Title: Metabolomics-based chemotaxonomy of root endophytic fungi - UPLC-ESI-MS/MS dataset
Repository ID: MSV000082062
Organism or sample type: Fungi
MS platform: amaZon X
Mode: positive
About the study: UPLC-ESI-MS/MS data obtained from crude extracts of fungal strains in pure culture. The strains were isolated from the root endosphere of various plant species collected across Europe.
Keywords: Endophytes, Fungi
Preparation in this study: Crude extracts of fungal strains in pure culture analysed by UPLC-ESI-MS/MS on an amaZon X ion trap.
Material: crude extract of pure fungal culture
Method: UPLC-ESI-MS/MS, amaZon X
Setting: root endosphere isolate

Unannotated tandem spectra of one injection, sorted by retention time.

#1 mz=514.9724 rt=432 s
strong (>30%): 495.140 496.187 497.153 498.146
medium (5-30%): 181.099 251.101 261.082 263.072 287.040 373.135 441.165 469.182 471.142 479.152

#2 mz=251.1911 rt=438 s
strong (>30%): 141.048 175.072 177.052
medium (5-30%): 109.045 111.083 133.091 139.031 147.050 189.069 191.018 209.071 219.014 231.093 233.126

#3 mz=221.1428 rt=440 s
strong (>30%): 165.053 175.111 183.055 203.032
medium (5-30%): 121.113 123.068 137.036 147.038 157.102 159.175 161.067 191.162 193.237 201.086

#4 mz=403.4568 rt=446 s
strong (>30%): 271.004 327.034 341.064 367.096
medium (5-30%): 272.045 283.074 285.072 311.028 328.072 342.060 347.072 359.080 368.082 385.132

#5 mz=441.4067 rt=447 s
strong (>30%): 405.220 423.179 424.223
medium (5-30%): 209.119 227.099 245.157 267.173 275.147 285.061 387.187 395.145 397.142 406.158 422.219

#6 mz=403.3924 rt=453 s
strong (>30%): 327.102 341.047 367.090
medium (5-30%): 271.012 284.999 291.035 311.067 328.087 342.087 347.003 359.090 368.107 384.126 385.114

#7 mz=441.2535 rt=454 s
strong (>30%): 405.227 421.204 422.224 423.195 424.205
medium (5-30%): 255.098 281.111 325.126 339.150 351.202 387.177 403.203 404.209 409.199

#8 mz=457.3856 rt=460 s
strong (>30%): 409.231 421.234 439.202 440.233
medium (5-30%): 219.105 261.042 301.124 387.130 403.180 410.014 422.228 423.270 438.184 441.214

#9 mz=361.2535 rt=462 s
strong (>30%): 285.028 317.102 343.075
medium (5-30%): 207.051 221.014 246.949 249.046 259.037 301.198 313.115 341.139 342.229 344.106 351.116

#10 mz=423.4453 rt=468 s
strong (>30%): 405.182 406.218
medium (5-30%): 173.188 215.114 227.101 263.112 267.048 321.192 353.152 365.248 367.108 387.187 395.285 404.229

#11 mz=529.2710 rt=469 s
strong (>30%): 449.222 510.195 511.188 512.152 513.107
medium (5-30%): 342.175 414.987 450.253 455.006 485.062 492.300 494.035 497.161 509.250

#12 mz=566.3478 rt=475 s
strong (>30%): 357.185 548.209 549.136
medium (5-30%): 358.152 400.148 440.098 521.124 530.206 531.146 532.052 546.954 547.203 549.309 550.252

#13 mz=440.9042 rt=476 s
strong (>30%): 387.216 405.204 421.224 422.210 423.201
medium (5-30%): 263.165 305.127 361.292 388.207 393.188 395.153 403.185 406.207 424.170

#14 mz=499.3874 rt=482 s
strong (>30%): 235.070 481.156
medium (5-30%): 203.072 207.090 236.133 247.070 265.067 403.240 437.157 453.137 454.185 480.193 482.147 483.104

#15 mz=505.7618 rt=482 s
strong (>30%): 285.176 337.131 407.246 408.275 425.225 488.198
medium (5-30%): 245.092 269.072 283.128 351.200 409.187 448.209 487.107 489.162

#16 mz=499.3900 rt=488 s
strong (>30%): 235.082 453.151 455.117 481.179 482.139
medium (5-30%): 247.067 273.069 419.194 454.143 456.086 457.092 462.257 480.187 483.017

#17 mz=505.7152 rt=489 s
strong (>30%): 489.176
medium (5-30%): 285.112 286.984 407.251 425.216 435.218 453.217 469.176 471.219 486.202 487.142 488.219
weak (<5%): 221.060 426.286

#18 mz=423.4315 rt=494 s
strong (>30%): 295.191 351.027 369.109 405.181 406.241
medium (5-30%): 255.036 277.013 307.161 309.127 323.051 352.115 395.147 403.215 407.233

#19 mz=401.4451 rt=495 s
strong (>30%): 201.051 329.056
medium (5-30%): 129.100 183.084 202.091 311.095 383.189
weak (<5%): 111.060 147.095 255.089 312.060 328.062 330.097 347.152

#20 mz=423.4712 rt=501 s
strong (>30%): 351.071 405.236 406.187 407.246
medium (5-30%): 207.091 283.104 295.149 335.097 353.000 377.207 387.184 389.261 395.148 404.170

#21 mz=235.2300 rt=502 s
strong (>30%): 159.083 175.083 176.132 189.069 191.112 203.076
medium (5-30%): 131.106 144.013 147.110 157.131 161.097 185.110 207.127 217.053

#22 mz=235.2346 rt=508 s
strong (>30%): 147.141 157.109 159.094 175.096 176.068 185.100 189.080 191.146 203.042 207.081
medium (5-30%): 131.115 161.115 193.064 217.058

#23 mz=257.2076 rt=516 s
strong (>30%): 197.116 199.022 219.053 237.090 239.082
medium (5-30%): 179.928 229.145 240.085
weak (<5%): 185.043

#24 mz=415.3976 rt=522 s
strong (>30%): 119.135 295.066
medium (5-30%): 120.130 133.067 151.045 247.008 277.071 397.111
weak (<5%): 117.043 127.036 134.123 145.008 258.997 279.019

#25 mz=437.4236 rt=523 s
strong (>30%): 303.061
medium (5-30%): 161.168 213.106 229.116 259.049 281.115 304.112 375.141 385.177 393.117 407.059 419.180 420.144 421.196

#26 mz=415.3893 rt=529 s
strong (>30%): 119.086 295.033
medium (5-30%): 126.999 133.049 247.033 259.021 277.009 279.074 397.214 398.221
weak (<5%): 117.063 150.968 396.132 396.915

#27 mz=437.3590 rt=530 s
strong (>30%): 161.015 303.003 391.145 418.186 419.184 420.139 421.193
medium (5-30%): 241.048 283.102 367.064 393.104 395.138 400.188 401.157

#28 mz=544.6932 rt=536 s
strong (>30%): 525.206 526.176 527.186 528.170
medium (5-30%): 321.178 453.088 482.219 498.190 499.216 500.224 508.188 509.211 510.209 514.175

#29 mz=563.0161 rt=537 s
strong (>30%): 519.193 544.171 545.169 546.179
medium (5-30%): 482.232 484.189 491.177 500.158 510.218 520.216 526.176 527.159 528.228 543.209

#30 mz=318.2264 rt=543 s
strong (>30%): 282.228 300.259
medium (5-30%): 264.227 265.246 270.183 283.293 301.207
weak (<5%): 109.092 120.072 252.176 271.235 272.217 281.917 298.189

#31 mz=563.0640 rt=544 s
strong (>30%): 527.189 528.193 543.176 544.159 545.175 546.172
medium (5-30%): 341.061 445.187 491.171 509.211 510.161 519.166 526.160 529.084

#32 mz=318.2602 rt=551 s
strong (>30%): 282.228 299.065 300.225
medium (5-30%): 197.112 219.033 263.150 264.249 265.215 270.280 273.204 281.042 290.084 299.283 301.186

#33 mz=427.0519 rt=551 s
strong (>30%): 409.246
medium (5-30%): 215.108 245.137 263.116 269.143 321.159 391.246 392.215 407.272 410.217
weak (<5%): 199.175 283.134 285.190 339.153

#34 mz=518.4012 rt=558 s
strong (>30%): 500.255 501.247
medium (5-30%): 184.003 499.166 502.218
weak (<5%): 185.048 233.032 249.023 253.221 420.135 421.362 456.230 474.218 490.220

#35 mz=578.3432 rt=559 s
strong (>30%): 559.161 560.189
medium (5-30%): 323.066 341.085 432.238 525.164 534.136 541.137 542.161 543.176 544.159 548.978 560.738 561.076

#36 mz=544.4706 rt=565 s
strong (>30%): 526.214 527.193 528.244
medium (5-30%): 293.157 295.165 337.130 408.161 498.204 499.251 508.215 509.188 510.194 514.127 525.220

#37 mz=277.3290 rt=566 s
strong (>30%): 147.078 149.022 207.062 217.164 221.136 231.128 234.075 241.176 257.153 259.154
medium (5-30%): 161.078 171.099 199.113 247.147

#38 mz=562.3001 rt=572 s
strong (>30%): 446.148 509.197 526.166 527.170 544.178 545.160
medium (5-30%): 293.196 420.168 447.092 460.172 508.232 510.188 543.133 546.196

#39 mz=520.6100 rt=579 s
strong (>30%): 184.015 502.256
medium (5-30%): 503.247 504.230
weak (<5%): 184.990 229.210 295.189 296.992 486.169 501.743

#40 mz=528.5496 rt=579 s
strong (>30%): 492.289 510.275 511.317
medium (5-30%): 283.187 384.238 493.274
weak (<5%): 167.986 169.047 278.070 284.239 335.172 370.075 494.293 512.297

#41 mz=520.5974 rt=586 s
strong (>30%): 184.049 502.233 504.221
medium (5-30%): 273.082 283.081 287.064 484.197 485.192 486.246 501.125 503.256
weak (<5%): 447.147 475.214 503.858

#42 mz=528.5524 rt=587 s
strong (>30%): 492.287 510.281 511.242 512.193
medium (5-30%): 295.158 323.144 404.221 420.137 422.321 485.227 493.288 509.123 509.303 513.212

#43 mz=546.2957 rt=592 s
strong (>30%): 511.230 527.217 528.219 529.186
medium (5-30%): 376.137 393.114 483.151 484.228 488.164 500.205 510.256 512.189 513.201 530.158

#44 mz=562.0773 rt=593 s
strong (>30%): 526.224 542.149 544.177 545.150
medium (5-30%): 446.271 460.168 501.267 508.195 509.241 514.211 527.203 528.107 543.148 546.221

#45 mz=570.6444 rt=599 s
strong (>30%): 295.187 323.178 488.147 510.219 552.180 553.186
medium (5-30%): 248.125 297.204 324.207 402.184 462.142 511.201 551.159 554.227

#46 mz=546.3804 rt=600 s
strong (>30%): 529.202 530.202
medium (5-30%): 511.203 512.232 527.222 528.251 531.175
weak (<5%): 321.140 393.289 394.262 422.170 483.150 485.289 510.255

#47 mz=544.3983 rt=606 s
strong (>30%): 526.164 527.181
medium (5-30%): 255.129 375.209 393.275 462.151 496.249 498.212 499.261 508.304 509.224 514.205 528.140 529.118

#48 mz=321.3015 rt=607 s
strong (>30%): 179.102 265.127 303.186
medium (5-30%): 109.080 121.096 122.989 149.154 165.068 193.106 215.082 253.167 261.191 266.202 275.131

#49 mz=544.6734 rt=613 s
strong (>30%): 255.141 411.259 518.237 526.236 527.172 528.173
medium (5-30%): 269.155 327.227 393.245 394.231 508.235 509.183 510.248 529.243

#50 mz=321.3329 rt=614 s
strong (>30%): 179.100 265.150 303.129
medium (5-30%): 121.062 177.116 187.123 212.962 223.162 261.205 266.093 285.215 290.165 301.123 302.089

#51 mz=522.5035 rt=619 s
strong (>30%): 184.030 504.293
medium (5-30%): 185.012 505.237
weak (<5%): 258.056 468.053 503.152 505.368 506.260

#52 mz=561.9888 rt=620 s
strong (>30%): 509.199 526.228 527.187 544.183 545.153
medium (5-30%): 347.148 481.193 499.211 510.206 514.207 528.205 542.144 543.243 546.160

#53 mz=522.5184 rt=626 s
strong (>30%): 184.017 504.272 505.248
medium (5-30%): 503.239 506.196
weak (<5%): 184.962 289.007 461.158 461.387 462.113 479.194 480.145 486.100 487.260

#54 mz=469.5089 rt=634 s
strong (>30%): 235.096
medium (5-30%): 185.146 212.075 226.087 233.044 236.057 283.070 301.140 407.264 425.265 450.255 451.142 452.156 453.293

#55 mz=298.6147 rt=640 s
strong (>30%): 138.930 268.191 279.155 280.057 281.167 282.203
medium (5-30%): 119.959 127.028 211.022 227.192
weak (<5%): 173.073 269.302

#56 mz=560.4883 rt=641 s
strong (>30%): 525.167 526.217 542.170 543.163 544.241
medium (5-30%): 255.174 391.205 478.237 483.226 514.203 524.185 527.178 540.309 541.208

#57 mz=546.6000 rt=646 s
strong (>30%): 529.165 530.188
medium (5-30%): 255.149 429.164 465.297 467.211 483.233 492.242 493.139 510.173 511.134 528.171 531.146
weak (<5%): 500.232

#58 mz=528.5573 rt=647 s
strong (>30%): 255.106 510.211 511.219
medium (5-30%): 254.077 256.123 335.187 361.186 404.186 482.290 483.202 484.248 492.250 498.218 512.205

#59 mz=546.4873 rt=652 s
strong (>30%): 255.134 510.222 511.220 527.208 528.230 529.185
medium (5-30%): 256.177 356.104 483.245 499.243 501.182 512.177 526.234 530.174

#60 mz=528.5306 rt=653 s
strong (>30%): 255.165 510.205 511.184
medium (5-30%): 229.156 254.116 256.187 335.200 404.204 422.234 482.255 483.274 485.202 498.236 512.195

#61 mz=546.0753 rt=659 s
strong (>30%): 255.146 510.213 511.208 528.198 529.216 530.216
medium (5-30%): 321.167 356.098 499.180 500.278 501.202 512.199 526.124 527.221

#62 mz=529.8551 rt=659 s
strong (>30%): 512.232
medium (5-30%): 311.202 510.268 513.215
weak (<5%): 229.191 230.148 312.219 406.191 444.209 445.162 469.313 482.258 494.223 511.273

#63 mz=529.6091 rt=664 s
strong (>30%): 335.199 510.244 511.198 512.193
medium (5-30%): 229.155 336.161 444.179 462.200 485.172 513.254
weak (<5%): 311.158 482.134 483.201 502.274

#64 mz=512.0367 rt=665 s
strong (>30%): 255.128 311.216 495.219 496.208
medium (5-30%): 229.194 312.216 361.115 404.199 444.230 445.197 482.226 492.215 493.211 494.225

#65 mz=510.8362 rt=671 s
strong (>30%): 255.147 311.233 377.279 444.155 492.230 493.238 494.224 495.206
medium (5-30%): 227.152 229.176 361.173 378.289 404.182 482.209

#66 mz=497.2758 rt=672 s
strong (>30%): 371.159
medium (5-30%): 353.162 372.131 479.207
weak (<5%): 309.165 327.175 373.155 393.196 439.272 458.243 469.158 480.216 481.302 489.241

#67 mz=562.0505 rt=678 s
strong (>30%): 229.115 295.143 323.174 335.185 483.203 524.143 525.188 528.227 542.182 543.195 544.200 545.224
medium (5-30%): 510.194 526.158

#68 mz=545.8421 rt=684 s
strong (>30%): 510.218 526.218 527.213 528.171 529.189
medium (5-30%): 255.110 281.148 422.176 438.179 483.215 499.205 500.217 508.212 511.185

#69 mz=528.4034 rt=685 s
strong (>30%): 510.255 511.220 512.205
medium (5-30%): 255.184 307.098 323.156 406.144 472.270 482.175 484.188 492.190 494.183 509.249 513.180

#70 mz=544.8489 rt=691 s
strong (>30%): 478.170 526.212 527.196 528.171
medium (5-30%): 255.175 281.229 295.169 323.207 442.188 443.186 500.184 508.233 509.198 510.160

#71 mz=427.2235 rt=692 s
strong (>30%): 301.111 407.267 409.236
medium (5-30%): 255.146 273.103 283.107 285.128 302.153 303.122 365.228 381.298 391.241 408.221 410.277

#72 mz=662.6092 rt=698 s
strong (>30%): 336.120 549.202 550.231
medium (5-30%): 218.073 337.128 338.145 354.109 449.185 551.135
weak (<5%): 236.088 450.149 451.168 467.251 495.300

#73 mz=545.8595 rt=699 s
strong (>30%): 323.222 526.199 527.218 528.203 529.206
medium (5-30%): 297.189 324.209 483.266 500.230 501.276 508.181 509.231 510.205 511.208

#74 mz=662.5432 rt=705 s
strong (>30%): 336.114 449.211 549.284 551.213 556.171 644.324
medium (5-30%): 218.086 495.287 550.257 557.142 607.305 627.324 643.328 645.120

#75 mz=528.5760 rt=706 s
strong (>30%): 482.252 500.229 501.208 510.210 511.191
medium (5-30%): 295.245 321.173 323.218 335.215 379.182 401.198 420.220 483.253 512.209

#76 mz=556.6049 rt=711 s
strong (>30%): 190.097 286.071 364.098 380.164 389.205 420.142 446.219 538.233 539.275
medium (5-30%): 274.055 376.116 407.233 459.180 526.213

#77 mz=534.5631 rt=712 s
strong (>30%): 516.256
medium (5-30%): 213.095 283.214 307.174 367.235 517.261 518.313
weak (<5%): 168.109 234.066 314.125 325.193 354.194 420.180 424.197

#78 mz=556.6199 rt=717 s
strong (>30%): 380.116 420.167 538.215
medium (5-30%): 200.090 274.055 286.078 376.105 381.241 389.197 421.133 459.215 486.159 526.161 539.260

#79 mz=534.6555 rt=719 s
strong (>30%): 283.204 516.252 517.215
medium (5-30%): 213.138 234.078 252.065 284.223 307.178 367.279
weak (<5%): 349.243 368.269 424.176 464.343 518.226

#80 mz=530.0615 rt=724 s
strong (>30%): 323.211 462.186 512.250 513.206
medium (5-30%): 255.188 281.204 295.232 305.239 314.085 422.200 460.212 463.191 495.206 514.261

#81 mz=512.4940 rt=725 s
strong (>30%): 323.213 335.182
medium (5-30%): 171.117 229.141 281.215 295.175 305.203 324.214 404.188 406.232 429.226 484.216 494.194 495.230

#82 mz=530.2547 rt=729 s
strong (>30%): 323.187 462.185 512.261 513.221
medium (5-30%): 255.147 281.197 295.233 305.173 314.112 422.167 463.175 495.185 511.258 514.241

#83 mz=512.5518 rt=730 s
strong (>30%): 323.189
medium (5-30%): 229.176 281.225 295.225 305.186 324.203 335.238 377.184 378.128 404.080 406.246 407.149 484.201 494.295

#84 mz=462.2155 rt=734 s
strong (>30%): 255.144 314.087 445.180
medium (5-30%): 227.209 229.254 256.137 315.146 352.147 353.112 427.194 442.170 443.213 444.166 446.205

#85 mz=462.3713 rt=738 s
strong (>30%): 255.136
medium (5-30%): 256.129 339.114 427.143 444.211 445.161 446.166
weak (<5%): 217.055 227.173 234.072 253.146 316.197 321.103 401.208

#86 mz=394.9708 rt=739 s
strong (>30%): 241.247 307.121 336.205 375.295 376.115 377.276
medium (5-30%): 227.053 253.212 271.178 311.107 337.183 351.085 352.190 379.303

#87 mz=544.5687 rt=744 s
strong (>30%): 526.181 527.167
medium (5-30%): 281.203 375.250 376.273 392.193 393.181 420.236 436.185 438.128 498.192 508.256 509.207 528.224

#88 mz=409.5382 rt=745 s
strong (>30%): 211.105 269.114 391.241
medium (5-30%): 199.108 212.068 251.128 267.175 270.102 284.148 285.151 307.126 321.180 392.296 393.276

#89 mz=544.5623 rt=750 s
strong (>30%): 526.183 527.181
medium (5-30%): 281.189 293.193 323.188 375.177 420.195 421.228 436.130 438.159 498.257 508.152 509.191 528.149

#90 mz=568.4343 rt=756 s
strong (>30%): 404.207
medium (5-30%): 271.966 298.056 387.119 402.169 403.174 405.198 459.214 464.207 532.180 538.192 540.260 550.186 551.140

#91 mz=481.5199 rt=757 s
strong (>30%): 355.160
medium (5-30%): 356.190 357.188
weak (<5%): 285.187 335.157 373.004 423.112 425.148 437.317 441.031 462.323 463.196 463.400 464.346
